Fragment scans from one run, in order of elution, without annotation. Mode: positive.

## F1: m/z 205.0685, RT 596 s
strong (>30%): 99.007 144.983 162.993 175.022 181.002 183.006 205.067
medium (5-30%): 81.026 103.953 165.117

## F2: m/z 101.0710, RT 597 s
strong (>30%): 101.073
medium (5-30%): 76.934 97.948

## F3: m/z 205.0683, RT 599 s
strong (>30%): 99.005 175.020
medium (5-30%): 81.029 97.991 157.045 162.968 175.083 180.948 195.991 198.976

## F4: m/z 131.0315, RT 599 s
strong (>30%): 121.965 131.034
medium (5-30%): 90.975 99.006 108.967 112.987 113.960 115.960 116.973 119.976

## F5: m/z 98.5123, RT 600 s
strong (>30%): 87.005
medium (5-30%): 81.943 88.001 90.951

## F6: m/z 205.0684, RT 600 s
strong (>30%): 99.006 175.025 205.069
medium (5-30%): 81.031 99.043 118.088 167.025 181.972 193.986 194.950

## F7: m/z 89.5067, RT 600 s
strong (>30%): 87.005
medium (5-30%): 78.000 81.937 86.006

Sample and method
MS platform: maXis
Run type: blank
Title: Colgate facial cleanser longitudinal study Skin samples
